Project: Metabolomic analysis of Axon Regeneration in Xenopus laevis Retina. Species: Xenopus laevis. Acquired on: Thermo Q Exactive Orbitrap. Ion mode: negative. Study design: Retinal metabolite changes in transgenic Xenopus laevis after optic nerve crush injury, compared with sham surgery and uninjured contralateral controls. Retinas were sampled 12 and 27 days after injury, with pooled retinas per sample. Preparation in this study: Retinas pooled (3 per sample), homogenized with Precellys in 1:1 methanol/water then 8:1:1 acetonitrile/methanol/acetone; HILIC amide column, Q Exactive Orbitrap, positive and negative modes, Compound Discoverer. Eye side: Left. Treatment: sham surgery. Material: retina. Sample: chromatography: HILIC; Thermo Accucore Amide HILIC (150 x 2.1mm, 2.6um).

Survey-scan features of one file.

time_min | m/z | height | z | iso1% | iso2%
4.72 | 151.0255 | 9.8e3 | - | - | -
4.72 | 270.0655 | 9.7e3 | - | - | -
4.72 | 287.1519 | 9.3e3 | - | - | -
4.72 | 312.9733 | 9.0e3 | - | - | -
4.72 | 237.8616 | 8.7e3 | - | - | -
4.72 | 199.7666 | 8.3e3 | - | - | -
4.72 | 253.1123 | 8.2e3 | - | - | -
4.72 | 424.2112 | 8.0e3 | - | - | -
4.72 | 178.9038 | 7.6e3 | - | - | -
4.72 | 121.0286 | 6.8e3 | - | - | -
4.74 | 144.9910 | 3.8e4 | - | - | -
4.77 | 197.8254 | 8.3e3 | - | - | -
4.79 | 181.8386 | 1.7e4 | - | - | -
4.79 | 90.9907 | 1.1e4 | - | - | -
4.79 | 142.8958 | 6.6e3 | - | - | -
4.81 | 138.8593 | 5.3e4 | - | - | -
4.81 | 199.7999 | 3.9e4 | - | - | -
4.81 | 180.9726 | 2.5e4 | - | - | -
4.81 | 195.8187 | 1.8e4 | - | - | -
4.81 | 160.8452 | 1.4e4 | - | - | -
4.81 | 173.0939 | 1.1e4 | - | - | -
4.81 | 164.8321 | 9.3e3 | - | - | -
4.81 | 160.9149 | 8.4e3 | - | - | -
4.81 | 125.8832 | 8.3e3 | - | - | -
4.81 | 150.8860 | 8.2e3 | - | - | -
4.81 | 164.8992 | 6.8e3 | - | - | -
4.81 | 321.1032 | 6.7e3 | - | - | -
4.81 | 318.0876 | 5.8e3 | - | - | -
4.81 | 94.0105 | 5.0e3 | - | - | -
4.81 | 145.0498 | 4.9e3 | - | - | -
4.83 | 172.0913 | 3.8e4 | - | - | -
4.83 | 157.8703 | 1.6e4 | - | - | -
4.83 | 135.0302 | 1.2e4 | - | - | -
4.84 | 265.1482 | 5.7e3 | - | - | -
4.90 | 125.8983 | 8.6e4 | - | - | -
4.90 | 102.9558 | 8.1e4 | - | - | -
4.90 | 163.8465 | 8.1e4 | - | - | -
4.90 | 161.8493 | 7.9e4 | - | - | -
4.90 | 195.8154 | 7.5e4 | - | - | -
4.90 | 443.6792 | 7.0e4 | - | - | -
